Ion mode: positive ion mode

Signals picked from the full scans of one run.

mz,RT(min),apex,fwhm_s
191.140,5.91,3.5e1,3
497.208,5.92,5.0e1,3
1486.862,5.92,1.8e1,4
102.019,5.93,1.6e1,4
925.150,5.95,2.4e1,4
141.964,5.95,3.8e1,3
1485.784,5.97,1.6e1,6
767.120,5.97,1.5e1,4
689.160,5.97,1.4e1,4
697.127,5.98,6.4e1,4
698.119,5.98,2.9e1,4
186.955,5.99,3.3e1,4
807.163,5.99,3.0e1,4
112.021,5.99,2.5e1,13
1484.563,6.00,2.1e1,5
111.989,6.00,2.0e1,9
422.204,6.02,2.9e1,2
154.992,6.03,1.9e1,7
469.086,6.05,7.2e1,4
631.125,6.05,5.5e1,3
828.082,6.05,4.7e1,4
797.135,6.05,4.6e1,5
141.963,6.05,3.6e1,5
130.009,6.05,1.7e1,9
579.100,6.07,7.9e1,6
186.959,6.07,4.1e1,9
177.052,6.07,3.5e1,4
762.300,6.08,4.1e1,3
515.097,6.10,3.2e1,3
112.019,6.10,2.4e1,4
171.993,6.10,1.6e1,6
159.963,6.13,1.3e1,11
100.514,6.14,1.6e1,13
169.982,6.15,1.5e1,3
130.010,6.16,2.0e1,5
182.967,6.16,1.4e1,5
689.163,6.17,7.0e1,4
331.069,6.17,2.4e1,6
102.017,6.18,1.7e1,8
821.164,6.21,1.6e1,3
478.122,6.22,2.0e1,3
477.119,6.22,1.7e1,3
114.976,6.22,1.4e1,3
141.964,6.24,4.3e1,9
115.971,6.24,1.4e1,6
169.978,6.27,1.9e1,5
139.987,6.27,1.7e1,6
287.044,6.28,2.7e1,3
773.137,6.30,5.1e1,4
156.970,6.30,1.4e1,6
130.013,6.31,2.4e1,6
177.058,6.33,2.1e1,4
169.975,6.33,1.6e1,6
519.226,6.33,2.5e1,4
102.021,6.34,1.7e1,4
111.988,6.36,2.6e1,17
171.989,6.37,1.8e1,7
159.966,6.38,1.6e1,6
141.963,6.39,4.3e1,3
139.993,6.40,1.4e1,8
102.017,6.40,1.3e1,3
615.127,6.43,2.9e1,3
112.023,6.43,2.5e1,3
115.969,6.44,1.5e1,6
803.199,6.44,2.1e1,4
186.957,6.45,4.9e1,11
529.233,6.46,8.2e1,3
158.007,6.46,2.9e1,4
551.212,6.47,3.3e1,4
530.225,6.47,2.2e1,4
154.988,6.47,1.8e1,4
115.971,6.47,1.7e1,8
166.089,6.48,2.2e1,3
405.097,6.49,3.5e1,4
269.136,6.49,2.5e1,4
894.087,6.49,1.9e1,3
158.003,6.50,4.4e1,18
838.232,6.51,1.6e1,3
824.261,6.52,2.8e1,3
893.749,6.52,2.2e1,3
110.020,6.53,1.6e1,4
100.514,6.55,1.4e1,11
141.962,6.56,4.1e1,11
186.955,6.57,5.0e1,17
130.970,6.58,6.5e1,60
130.010,6.58,1.6e1,20
171.991,6.58,1.5e1,5
115.968,6.61,1.3e1,4
128.955,6.62,6.6e1,35
169.977,6.63,1.7e1,6
139.990,6.66,1.7e1,5
786.244,6.66,2.2e1,4
100.511,6.70,1.3e1,7
113.969,6.71,6.6e1,24
171.994,6.71,1.8e1,5
115.971,6.73,1.6e1,9
141.963,6.74,4.4e1,6
182.978,6.75,1.5e1,4
110.023,6.76,2.3e1,28
145.930,6.76,1.5e1,8
114.972,6.77,1.4e1,9
158.007,6.77,3.3e1,5
130.015,6.78,2.1e1,4
100.515,6.80,1.6e1,13
154.990,6.81,2.3e1,4
141.959,6.85,3.8e1,3
158.003,6.85,3.5e1,11
169.979,6.88,1.6e1,9
509.074,6.90,1.5e1,6
158.007,6.95,3.7e1,6
111.988,6.95,3.1e1,18
156.976,6.96,1.9e1,7
186.957,6.97,4.7e1,13
130.010,6.99,2.0e1,7
154.993,7.01,1.8e1,10
115.973,7.02,1.5e1,6
169.983,7.04,1.6e1,5
111.989,7.06,2.2e1,6
112.964,7.06,1.4e1,4
130.968,7.10,6.1e1,8
528.128,7.10,6.4e1,5
241.886,7.10,1.4e1,8
113.967,7.11,5.7e1,14
301.063,7.14,4.9e1,2
186.955,7.14,4.1e1,8
213.149,7.15,4.1e1,3
267.060,7.15,4.1e1,4
111.995,7.15,1.4e1,4
311.210,7.15,4.7e1,3
387.126,7.15,3.2e1,5
196.133,7.15,3.1e1,4
585.369,7.15,2.6e1,3
135.116,7.15,2.4e1,2
715.328,7.16,8.0e1,3
385.133,7.16,8.0e1,4
159.120,7.16,5.4e1,4
235.166,7.16,5.3e1,3
374.273,7.16,4.0e1,4
133.105,7.16,3.3e1,3
709.318,7.16,3.3e1,3
265.210,7.16,2.4e1,3
125.099,7.16,1.4e1,4
177.126,7.17,6.5e1,3
360.260,7.17,4.1e1,5
424.133,7.17,3.0e1,5
167.140,7.17,1.8e1,4
159.967,7.20,1.9e1,4
130.014,7.20,1.7e1,5
171.997,7.20,1.4e1,3
497.114,7.21,6.8e1,4
141.963,7.23,5.8e1,10
130.971,7.25,7.1e1,10
186.960,7.25,3.8e1,9
111.988,7.25,1.5e1,2
158.004,7.26,3.0e1,8
110.022,7.26,2.4e1,9
171.991,7.26,2.2e1,6
159.964,7.26,1.6e1,5
659.101,7.28,6.8e1,4
169.984,7.28,1.6e1,4
139.991,7.28,1.6e1,10
102.017,7.29,1.5e1,8
110.025,7.36,1.6e1,2
139.992,7.37,2.0e1,4
114.974,7.37,1.4e1,8
113.969,7.38,7.1e1,21
226.175,7.38,4.1e1,3
130.009,7.42,2.5e1,7
100.510,7.42,1.7e1,6
112.962,7.44,1.4e1,3
110.022,7.45,2.1e1,12
102.021,7.45,1.5e1,12
111.023,7.48,7.5e1,78
251.116,7.52,1.9e1,2
147.120,7.53,6.9e1,4
211.132,7.53,3.2e1,3
279.090,7.53,1.6e1,4
123.121,7.53,1.5e1,2
115.970,7.53,1.4e1,5
283.053,7.53,3.3e1,4
154.990,7.53,1.8e1,4
525.102,7.57,3.2e1,4
253.063,7.58,1.6e1,3
213.144,7.59,7.7e1,3
712.342,7.59,5.1e1,3
171.100,7.59,2.9e1,3
1100.467,7.59,2.2e1,5
683.424,7.59,8.1e1,3
387.152,7.59,8.0e1,4
159.118,7.59,7.9e1,4
177.126,7.59,6.9e1,4
196.140,7.59,6.4e1,4
135.119,7.59,4.7e1,3
713.360,7.59,4.7e1,3
267.058,7.59,4.4e1,3
389.147,7.59,3.6e1,4
167.146,7.59,3.1e1,3
367.133,7.59,2.9e1,4
259.198,7.60,3.1e1,4
165.125,7.60,2.2e1,4
